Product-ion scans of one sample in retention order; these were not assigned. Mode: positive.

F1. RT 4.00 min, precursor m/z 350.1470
350.1429[100]
136.0540[16]
288.0947[10]
334.0745[9]
303.1173[7]
125.0689[7]
139.0919[7]
333.3023[7]
138.0450[6]
267.1068[6]
331.1197[6]
119.0435[6]
123.0708[6]
147.1114[6]
297.1096[6]
347.9926[6]
133.0498[5]
273.1101[5]

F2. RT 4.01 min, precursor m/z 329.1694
329.1711[100]
311.1546[26]
123.0897[20]
327.1553[13]
109.0792[12]
100.0748[11]
303.1279[8]
279.0640[6]
112.9559[5]
121.0469[5]
101.0803[5]
150.1022[5]
277.0597[5]
313.1816[4]
294.1323[4]
298.1147[4]
97.0565[4]
110.0779[4]

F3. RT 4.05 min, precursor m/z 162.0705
105.0690[100]
100.0761[62]
120.0608[43]
160.0639[43]
144.0643[39]
93.0423[37]
103.0468[30]
101.0737[28]
123.0225[15]
106.0684[12]

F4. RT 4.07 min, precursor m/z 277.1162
103.0488[100]
91.0535[88]
130.0915[86]
106.0551[76]
149.0347[76]
154.0416[73]
108.0165[71]
110.0580[71]
261.1007[71]
107.0617[69]
117.0566[64]
263.0719[63]
102.0524[61]
116.0498[59]
257.7377[58]
113.9966[56]
125.0758[49]
93.0513[47]

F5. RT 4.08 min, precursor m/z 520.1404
136.0581[100]
408.0739[84]
269.1022[79]
368.1188[78]
297.0849[75]
273.1188[66]
310.1100[65]
275.0797[61]
117.0437[56]
384.1706[53]
502.1436[51]
320.0418[48]
247.1135[47]
299.0760[47]
247.2070[44]
281.0167[44]
268.1283[43]
298.0807[43]

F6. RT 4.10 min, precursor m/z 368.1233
368.1208[100]
136.0617[50]
109.0490[26]
119.0290[20]
114.0885[17]
335.0804[15]
279.0980[15]
327.1075[13]
96.0470[13]
172.0003[13]
288.1009[13]
316.0266[13]
97.0419[12]
138.0637[12]
190.0720[12]
308.1528[12]
111.0347[11]
298.0166[11]

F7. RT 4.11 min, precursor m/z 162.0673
120.0539[100]
105.0737[28]
121.0630[22]
100.0738[22]
93.0391[18]
136.0733[10]
134.0566[9]
104.0487[8]
100.0036[4]

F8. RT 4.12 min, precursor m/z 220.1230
113.0268[100]
100.0627[78]
124.0845[35]
98.0231[34]
112.0286[32]
134.9513[28]
132.0719[27]
146.0680[27]
86.0931[23]
128.0778[21]
90.0476[21]
140.0837[21]
117.0305[20]
144.0425[20]
106.0542[20]
125.0788[20]
142.0839[19]
107.0842[19]

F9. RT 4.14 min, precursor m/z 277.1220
107.0484[100]
277.1240[83]
125.0689[56]
91.0530[40]
108.0525[21]
119.0425[21]
98.0516[20]
275.1090[16]
130.0644[15]
141.0625[15]
261.0893[15]
258.0739[14]
118.0648[14]
105.0571[13]
139.0594[12]
262.0920[8]
256.9114[6]
109.9250[5]

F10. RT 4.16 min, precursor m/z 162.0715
120.0528[100]
105.0717[24]
103.0420[16]
93.0331[14]
121.0168[6]
118.0558[5]
120.8690[4]
136.0175[3]

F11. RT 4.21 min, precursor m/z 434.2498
434.2474[100]
263.1617[31]
432.1869[11]
150.0541[7]
315.1376[7]
334.0434[7]
279.0801[6]
149.0121[6]
355.1044[6]
381.1190[6]
100.0705[6]
357.0352[6]
301.2146[6]
158.0538[6]
283.0746[6]
418.1590[6]
331.0789[5]
317.1932[5]

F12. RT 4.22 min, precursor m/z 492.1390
492.1402[100]
490.1435[68]
456.1022[62]
273.1100[61]
474.1263[60]
299.1502[58]
345.0663[51]
292.0625[48]
277.1173[47]
291.0662[47]
313.0042[45]
107.0449[42]
355.1029[42]
146.0585[41]
445.0811[41]
476.1419[41]
142.0676[40]
284.1624[40]

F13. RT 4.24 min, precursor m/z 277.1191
107.0466[100]
120.0726[30]
136.0756[22]
98.0597[21]
128.1049[18]
123.0805[17]
104.0463[14]
109.0654[14]
132.0769[14]
91.0474[14]
119.0931[14]
149.0156[14]
183.1174[13]
259.0903[13]
105.0617[12]
112.9924[11]
86.0443[9]
96.0517[9]

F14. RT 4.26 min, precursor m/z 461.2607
263.1598[100]
290.1716[89]
154.0840[49]
126.0938[47]
246.9335[42]
162.9451[32]
98.0858[27]
332.0644[27]
256.9773[26]
342.3903[26]
417.0942[25]
118.0813[24]
304.0265[23]
331.0856[22]
425.0836[22]
101.0648[21]
131.9811[21]
357.1320[21]

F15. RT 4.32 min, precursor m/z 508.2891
508.2823[100]
337.1876[14]
107.0480[14]
375.0844[11]
314.1221[9]
340.1223[9]
460.0713[9]
103.0440[9]
291.0008[9]
312.2474[8]
504.8989[8]
275.0984[8]
334.0915[8]
337.8528[8]
108.0489[8]
106.0662[8]
268.1051[8]
277.1136[8]

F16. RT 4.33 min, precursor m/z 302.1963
302.1995[100]
102.0868[63]
98.0150[11]
257.1053[11]
287.1520[10]
129.0238[10]
109.0748[9]
126.0864[9]
269.1107[9]
286.0955[8]
105.0639[8]
110.0572[8]
266.0725[7]
130.0657[7]
112.0231[7]
131.0654[7]
147.0823[7]
256.1137[7]

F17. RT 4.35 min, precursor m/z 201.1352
123.0743[100]
124.0732[25]
95.0585[20]
114.0835[18]
115.0607[17]
126.0523[14]
116.0610[12]
142.0594[12]
128.1200[11]
143.0677[11]
117.9306[10]
110.0449[10]
156.0801[10]
105.0661[10]
111.9823[10]
98.1003[9]
183.1027[9]
100.0774[8]

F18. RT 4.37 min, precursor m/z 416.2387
416.2349[100]
110.0539[14]
136.0557[8]
304.0688[8]
313.1072[8]
352.1760[8]
383.1740[8]
401.1152[8]
272.1055[7]
316.0671[7]
365.1364[7]
106.0348[7]
100.0710[7]
105.0669[7]
108.0505[6]
267.0938[6]
323.0675[6]
103.0488[6]

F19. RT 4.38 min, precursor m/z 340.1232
136.0600[100]
340.1206[97]
338.1406[79]
264.0942[45]
324.0913[34]
270.0270[31]
113.0261[30]
170.0581[29]
104.0459[28]
105.0681[25]
119.0281[25]
294.1309[24]
120.0432[23]
123.0535[23]
278.1386[23]
146.0780[20]
110.0196[19]
144.0507[19]

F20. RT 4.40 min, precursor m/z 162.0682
120.0541[100]
105.0701[27]
93.0367[14]
121.0528[13]
162.0683[11]
118.0329[7]
119.0423[7]
94.0314[6]
103.0457[5]
122.8955[2]
119.9816[2]

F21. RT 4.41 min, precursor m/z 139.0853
121.0711[100]
109.0745[80]
92.0432[49]
120.0536[37]
94.0503[25]
122.0298[5]

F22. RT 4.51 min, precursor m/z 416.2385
416.2384[100]
154.0817[13]
112.0731[10]
130.0638[9]
98.0897[7]
279.1622[7]
268.0810[6]
340.0637[6]
363.0986[6]
391.1106[6]
288.9952[5]
397.1888[5]
112.9653[5]
110.0397[5]
257.0272[5]
291.0641[5]
385.0651[5]
281.0296[5]

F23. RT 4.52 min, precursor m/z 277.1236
107.0491[100]
136.0717[25]
119.0514[19]
108.0499[16]
91.0501[6]
114.0540[6]
129.0638[5]
141.0894[4]
261.0900[4]
92.0666[4]
149.0181[4]
95.0604[4]
184.1749[4]
161.0380[4]
125.0640[4]
260.1169[3]
93.0519[3]
112.0373[3]

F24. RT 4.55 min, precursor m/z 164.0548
105.0662[100]
108.0461[59]
121.0528[35]
117.0585[21]
120.0531[21]
103.0478[17]

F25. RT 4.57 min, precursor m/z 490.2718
490.2693[100]
277.1160[97]
278.1158[56]
107.0470[36]
267.0610[20]
262.0699[20]
488.2420[20]
294.0986[19]
480.4128[19]
430.1195[19]
257.0925[18]
108.0488[18]
412.0263[17]
110.0954[17]
149.0296[17]
99.0501[16]
260.1004[16]
432.0728[16]

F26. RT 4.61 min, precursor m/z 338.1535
136.0652[100]
130.0603[97]
319.1225[82]
105.0619[73]
290.1086[69]
336.1458[69]
306.1335[65]
137.0923[64]
321.1273[64]
130.1499[62]
142.8536[60]
267.1060[58]
98.0545[55]
202.0516[53]
173.0960[52]
248.0253[52]
303.0136[52]
291.1338[49]

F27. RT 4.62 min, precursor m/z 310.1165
136.0592[100]
106.0640[91]
278.0764[68]
295.0741[57]
265.1751[49]
116.0645[48]
97.0172[45]
308.1428[44]
91.9561[43]
119.0733[42]
293.0941[42]
149.0468[41]
114.0531[40]
87.0379[37]
292.1160[37]
94.0607[36]
291.1460[36]
275.0824[35]

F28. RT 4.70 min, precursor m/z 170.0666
108.0384[100]
107.0666[39]
92.9096[35]
97.0094[32]
150.0934[29]
96.0670[25]
113.0297[22]

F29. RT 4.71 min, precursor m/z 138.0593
120.0429[100]
94.0609[65]
109.1021[21]
121.0826[11]
92.0306[4]

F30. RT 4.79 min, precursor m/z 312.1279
148.0597[100]
136.0603[41]
119.0311[33]
296.1165[20]
292.1098[19]
271.0397[18]
278.0944[17]
111.0519[16]
293.0931[15]
277.2020[14]
297.0743[14]
121.0509[14]
110.0309[13]
143.0296[13]
115.0368[13]
275.0887[11]
99.0255[11]
295.0764[11]

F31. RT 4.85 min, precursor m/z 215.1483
120.0421[100]
113.0641[51]
92.0425[36]
96.0464[20]
101.0661[19]
107.0491[16]
141.0645[14]
146.0571[13]
114.0437[12]
143.1167[11]
109.0597[11]
139.0900[11]
124.1036[10]
115.0799[10]
121.0486[10]
112.1026[9]
95.0524[9]
108.0784[8]

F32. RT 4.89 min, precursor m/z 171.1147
102.0432[100]
128.0435[52]
98.0914[42]
130.0644[36]
96.0766[31]
126.0866[21]
103.0518[19]
129.0501[11]
99.1028[9]
110.0599[8]
99.0301[8]
114.0032[6]
100.0673[6]
100.9985[5]
106.0564[5]
117.0460[5]
103.9046[4]
101.9812[4]

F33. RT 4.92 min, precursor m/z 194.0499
146.0613[100]
91.0487[83]
117.0527[71]
129.0498[64]
98.0494[41]
128.0431[38]
147.0603[30]
92.0459[28]
149.0263[22]
103.0559[20]
124.0684[20]
101.0448[18]
119.0493[15]
118.0573[14]
131.0622[14]
136.9259[11]
104.0756[9]
130.0347[8]

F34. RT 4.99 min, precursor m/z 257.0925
255.1405[100]
103.0487[53]
137.0764[51]
94.0571[49]
121.0611[44]
110.0603[35]
102.9506[34]
91.0445[29]
96.0430[29]
124.0920[27]
108.0712[24]
203.1811[24]
115.0460[22]
133.0995[22]
129.0974[18]
138.1298[14]
137.9168[10]

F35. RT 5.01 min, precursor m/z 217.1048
103.0518[100]
120.0415[49]
158.0578[31]
130.0616[28]
115.0545[28]
101.0310[16]
128.0474[16]
122.0538[16]
131.0615[14]
105.0451[13]
92.0448[13]
121.0728[9]
89.0317[9]
129.0545[8]
94.0750[8]
139.0936[8]
99.0227[7]
116.0818[7]

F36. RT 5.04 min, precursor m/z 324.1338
324.1346[100]
307.1254[24]
120.0500[17]
154.0622[16]
128.0829[16]
295.0892[16]
280.1094[13]
306.1031[12]
115.0533[11]
162.0952[11]
296.0509[11]
101.9995[10]
130.0594[10]
261.0773[10]
289.0976[10]
198.0934[10]
281.0909[10]
119.0402[10]

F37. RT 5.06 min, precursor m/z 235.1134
130.0629[100]
103.0515[87]
158.0578[27]
128.0475[23]
104.0512[23]
146.0597[14]
115.0561[8]
91.0490[8]
117.0607[8]
102.0417[7]
118.0635[6]
129.0461[6]
132.0447[5]
159.0615[4]
131.0634[4]
116.0581[3]
171.0892[3]

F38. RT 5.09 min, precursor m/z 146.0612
146.0634[100]
91.0554[54]
118.0556[48]
90.0380[30]
144.0571[30]
128.0406[20]

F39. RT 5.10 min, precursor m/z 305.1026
277.1182[100]
124.0857[35]
261.0822[30]
96.0553[28]
289.0800[27]
115.0436[27]
95.0823[27]
110.0593[23]
288.0829[23]
122.0600[21]
287.1031[21]
287.9620[20]
278.1059[19]
134.0513[19]
123.0755[18]
286.1212[18]
105.0674[17]
290.0746[17]

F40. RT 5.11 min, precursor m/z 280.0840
262.0783[100]
91.0514[64]
93.0499[46]
128.0444[45]
260.0391[44]
132.0730[39]
127.0305[35]
144.0797[33]
94.0610[30]
160.1007[29]
112.0300[23]
141.0847[22]
165.0250[22]
122.0941[19]
187.0487[19]
123.0829[15]
254.1349[15]
97.0300[14]

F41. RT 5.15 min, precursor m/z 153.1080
124.0891[100]
135.0901[79]
96.0757[48]
126.0697[48]
123.0860[42]
122.0568[33]
109.0926[22]

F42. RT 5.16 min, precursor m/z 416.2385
416.2389[100]
414.1122[8]
337.9719[6]
285.1013[5]
259.0796[5]
111.0429[5]
97.0408[5]
138.0459[5]
275.0640[4]
273.0092[4]
413.1454[4]
172.0964[4]
130.0616[4]
284.1021[4]
341.0708[4]
400.1319[4]
307.1119[4]
402.1238[4]

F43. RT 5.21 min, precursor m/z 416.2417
110.0566[100]
154.0843[58]
337.9662[43]
111.0413[41]
286.1064[38]
118.0766[37]
356.1375[35]
275.1006[31]
272.1477[29]
200.0598[25]
298.1163[25]
399.2017[25]
379.1251[24]
121.0180[22]
287.1070[21]
344.9973[21]
398.2197[21]
130.0344[21]

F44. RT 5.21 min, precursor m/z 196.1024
137.0576[100]
91.0487[72]
119.0448[21]
92.0541[17]
122.0680[17]
98.0581[12]
109.0630[11]
123.1125[11]
107.0470[10]
139.0617[9]
123.0469[9]
138.0581[8]
96.0455[7]
108.0759[7]
112.0778[7]
110.0562[7]
113.0438[7]
115.0724[6]

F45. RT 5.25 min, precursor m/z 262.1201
91.0492[100]
103.0504[41]
120.0791[34]
130.0723[30]
111.0518[20]
260.1446[19]
115.0474[15]
245.0803[15]
92.0503[14]
131.0763[14]
104.0749[10]
108.0389[10]
109.0143[9]
158.0838[9]
134.0600[8]
128.0442[8]
106.0323[8]
101.9212[8]

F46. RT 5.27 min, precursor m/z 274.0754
136.0474[100]
107.0518[32]
91.0501[30]
137.0551[20]
102.0387[16]
119.0460[15]
108.0579[15]
109.0611[12]
93.0611[11]
125.0698[11]
129.0569[11]
103.0516[10]
106.0698[10]
155.0904[10]
139.0328[10]
95.0432[10]
92.0487[9]
104.0629[8]

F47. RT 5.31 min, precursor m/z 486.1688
354.1183[100]
261.1212[52]
486.1642[52]
107.0472[13]
355.1195[11]
262.1250[11]
484.2149[8]
275.0705[6]
121.0640[6]
311.1303[6]
268.1060[5]
136.0687[5]
356.1154[4]
308.1018[4]
274.0782[4]
130.0654[4]
96.0352[4]
347.0858[4]

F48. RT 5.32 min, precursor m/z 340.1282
261.1241[100]
107.0493[47]
262.1237[21]
113.0679[8]
108.0471[7]
293.1353[5]
323.0985[5]
91.0507[5]
263.1199[5]
98.0733[4]
136.0681[4]
105.0531[3]
92.0562[3]
270.0136[3]
302.1183[3]
321.1207[3]
110.0514[3]
304.0865[3]

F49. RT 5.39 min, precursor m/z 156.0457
128.0444[100]
130.0469[63]
129.0492[47]
111.0801[42]
101.0160[39]
102.0255[33]

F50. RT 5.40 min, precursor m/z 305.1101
305.1075[100]
277.1111[54]
278.1087[11]
123.0734[10]
260.0849[7]
122.0729[4]
97.0042[3]
94.0611[3]
279.0999[3]
113.0416[3]
114.0887[3]
133.0814[3]
110.0705[2]
287.1203[2]
93.0396[2]
110.9855[2]
105.0600[2]
121.0044[2]

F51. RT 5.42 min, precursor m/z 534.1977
274.0740[100]
261.1238[17]
276.0830[15]
275.0805[14]
136.0497[13]
272.0954[5]
107.0540[5]
101.0635[4]
287.1485[4]
277.0732[4]
283.1055[4]
112.0337[3]
285.0922[3]
130.0603[3]
273.1046[3]
152.0715[3]
305.1046[3]
106.0626[2]

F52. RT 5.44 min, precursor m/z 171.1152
114.0879[100]
102.0428[61]
113.0238[29]
129.0542[28]
97.0583[26]
98.0906[26]
156.0442[25]
128.0464[24]
108.0785[17]
94.0418[16]
126.0879[15]
146.0674[13]
112.0525[12]
91.0516[12]
115.0649[11]
125.0836[10]
119.0431[9]
99.0363[9]

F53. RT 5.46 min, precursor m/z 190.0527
116.0475[100]
89.0329[25]
106.0607[19]
162.0512[18]
119.0319[16]
117.0473[13]
128.0441[13]
155.0474[12]
118.0535[11]
120.0778[11]
90.0329[11]
101.0284[11]
103.0601[10]
112.0886[10]
115.9794[5]
120.8598[5]
162.1520[4]

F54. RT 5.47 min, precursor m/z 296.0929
268.1097[100]
280.0792[27]
269.1141[26]
128.0447[25]
116.0483[21]
279.0762[13]
136.0705[12]
277.1070[12]
104.0571[11]
115.0356[11]
255.0798[11]
121.0345[10]
154.0697[10]
101.0336[10]
252.0439[9]
126.0729[9]
133.0346[9]
107.0810[9]

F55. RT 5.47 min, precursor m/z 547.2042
287.1521[100]
268.1066[62]
288.1512[37]
290.0990[33]
261.1223[33]
136.0567[29]
284.1074[27]
283.1122[24]
269.1050[19]
547.1967[18]
107.0482[15]
148.0609[14]
280.0928[13]
413.1323[13]
123.0803[12]
139.0933[12]
272.0980[11]
349.1814[11]

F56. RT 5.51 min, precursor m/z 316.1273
146.0603[100]
128.0464[73]
298.1129[69]
118.0649[36]
300.1012[33]
314.1048[32]
299.1096[21]
139.0864[19]
296.1097[16]
125.0782[15]
130.0642[13]
120.0719[11]
134.0659[10]
93.0524[9]
154.1151[9]
105.0259[9]
121.0709[9]
131.0706[9]

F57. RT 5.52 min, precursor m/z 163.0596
105.0658[100]
147.0410[31]
103.0514[13]
115.0715[13]
91.0306[12]
151.9542[9]
105.9505[7]
106.0911[5]

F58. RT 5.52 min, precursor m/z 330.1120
130.0623[100]
330.1151[58]
109.0432[34]
296.0925[34]
158.0653[23]
103.0564[23]
328.0974[19]
311.1324[19]
121.0629[17]
124.0138[16]
106.9927[15]
282.1172[15]
113.0631[14]
311.2442[14]
105.0346[14]
137.0675[14]
279.0988[14]
128.0437[14]

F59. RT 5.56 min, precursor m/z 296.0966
268.1050[100]
130.0582[10]
116.0439[9]
269.1194[9]
279.0679[9]
280.0820[8]
128.0455[7]
164.0964[6]
260.1268[6]
136.0754[6]
281.0688[6]
122.0646[6]
132.0403[5]
108.0749[5]
109.0645[5]
121.0258[5]
171.0904[4]
118.0444[4]

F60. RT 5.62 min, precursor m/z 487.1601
261.1217[100]
107.0473[44]
136.0691[14]
262.1277[13]
354.1155[11]
114.0891[6]
487.1588[6]
268.1052[4]
119.0505[4]
113.0702[4]
355.1185[3]
91.0515[3]
263.1278[3]
155.0807[3]
154.0736[3]
98.0569[2]
108.0473[2]

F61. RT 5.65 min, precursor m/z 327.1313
107.0589[100]
325.1439[97]
119.0472[93]
136.0680[85]
113.0347[71]
128.0497[68]
311.1049[68]
285.1133[67]
283.9742[60]
254.0910[59]
269.1047[57]
293.1150[56]
130.1523[53]
265.0890[53]
304.0473[47]
307.0794[45]
280.1137[44]
294.0974[44]

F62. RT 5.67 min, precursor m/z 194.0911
107.0490[100]
134.0566[33]
106.0590[19]
135.0841[16]
104.0421[11]
108.0532[11]
118.0713[11]
92.0545[10]
122.9971[9]
136.0920[9]
105.0530[9]
133.0539[9]
94.0416[8]
152.0653[8]
144.0614[8]
117.0506[8]
119.0642[7]
106.9843[7]

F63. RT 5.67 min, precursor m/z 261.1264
107.0482[100]
136.0749[16]
98.0551[13]
108.0519[10]
91.0491[7]
119.0480[6]
113.0690[4]
92.0526[3]
155.0818[2]

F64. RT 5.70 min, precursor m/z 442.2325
270.1389[100]
424.2281[94]
269.1621[71]
369.2102[68]
414.2454[66]
261.1233[64]
363.1155[64]
423.1385[56]
308.1006[49]
440.1647[47]
361.0497[43]
310.1210[42]
370.0820[41]
333.0446[38]
381.1898[38]
408.1095[36]
404.0496[31]
425.1667[31]

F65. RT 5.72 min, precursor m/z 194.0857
107.0492[100]
134.0589[30]
108.0501[18]
115.0879[7]
98.0438[5]
102.0520[5]
135.0659[5]
114.0830[5]
117.0552[5]
136.0505[5]
120.0563[5]
137.0398[5]
148.0657[5]
150.1124[5]
92.0555[5]
116.0507[4]
121.0290[4]
124.0405[4]

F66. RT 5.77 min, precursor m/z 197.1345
124.1075[100]
100.0736[82]
141.1339[46]
98.0537[33]
109.0862[28]
154.0690[28]
169.1366[24]
125.0726[17]
155.0796[16]
127.0588[15]
97.0346[13]
99.0539[13]
112.0269[13]
152.1026[12]
107.0714[11]
134.0561[11]
117.0628[11]
108.0582[9]

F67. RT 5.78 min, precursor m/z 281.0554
147.0909[100]
281.0546[56]
132.0673[35]
123.0808[33]
148.0915[26]
122.0663[24]
131.0588[12]
120.0744[9]
103.0503[8]
145.0763[5]
133.0693[5]
279.1153[5]
263.0957[4]
117.9703[3]
118.0306[3]
93.0594[3]
224.0995[3]
108.0732[3]

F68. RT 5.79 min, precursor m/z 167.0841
121.0687[100]
108.0649[39]
122.0795[29]
107.0749[14]
120.0588[11]
94.0552[10]
123.0836[10]
133.0688[10]
111.0499[9]
110.0545[9]
111.1103[8]
115.0525[8]
119.0562[8]
125.0699[8]
165.1045[8]
100.0646[7]
106.0747[7]
126.0899[4]

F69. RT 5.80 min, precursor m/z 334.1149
315.1068[100]
125.0782[99]
304.1313[90]
290.1447[84]
317.0922[66]
148.0421[64]
198.1297[60]
121.0687[57]
297.0822[57]
123.0652[54]
129.0635[53]
299.0760[50]
130.0635[49]
293.0754[49]
297.9490[49]
107.0426[48]
289.1149[48]
286.0762[46]

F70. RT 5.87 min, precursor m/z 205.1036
120.0784[100]
103.0522[71]
91.0497[20]
114.0419[16]
104.0527[12]
117.0581[10]
131.0530[9]
121.0819[8]
115.0481[5]
105.0664[5]
132.0781[5]
102.0428[4]
119.0672[4]
106.0668[4]
130.0625[3]
113.0325[3]
118.0606[3]
133.0750[3]

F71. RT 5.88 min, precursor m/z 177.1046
130.0617[100]
100.0704[32]
131.0655[26]
105.0660[23]
103.0504[18]
102.0483[16]
110.0500[14]
158.0735[14]
104.0420[12]
120.0513[11]
118.0590[11]
108.0805[9]
117.0530[7]
146.0864[6]
99.9971[2]

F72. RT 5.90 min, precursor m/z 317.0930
315.1365[100]
300.0878[62]
102.0841[41]
298.1489[32]
104.0492[31]
301.1062[31]
115.0538[28]
284.0941[26]
273.0833[25]
287.0578[23]
96.0748[23]
303.1316[22]
206.8286[21]
260.0686[21]
244.0720[19]
123.0618[18]
282.1129[18]
103.0837[17]

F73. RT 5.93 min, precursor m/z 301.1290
130.0670[100]
284.1057[84]
285.1162[53]
281.1429[52]
131.0649[32]
283.1031[17]
103.0583[13]
117.0617[12]
128.0377[10]
100.0687[8]
283.2379[8]
109.0069[7]
264.1392[7]
284.2663[7]
98.1116[7]
105.0624[7]
109.0852[7]
114.0915[7]

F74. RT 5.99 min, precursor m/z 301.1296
130.0623[100]
284.1041[72]
299.1171[41]
285.1070[23]
283.1001[21]
281.1453[14]
104.0439[13]
107.1141[12]
169.0672[10]
268.0673[9]
131.0674[9]
121.0832[9]
299.2788[9]
256.1056[8]
105.0372[8]
106.0265[8]
255.1161[8]
108.0580[8]

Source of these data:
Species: Streptomyces
Instrument: GCT
Study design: Streptomyces isolates were obtained from marine sponges around an island and profiled by mass spectrometry. The runs are four different isolates without replicates or a designed comparison.
This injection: setting: marine sponge-associated; material: bacterial culture isolated from marine sponge
Project: Streptomyces from around Sabang island
MassIVE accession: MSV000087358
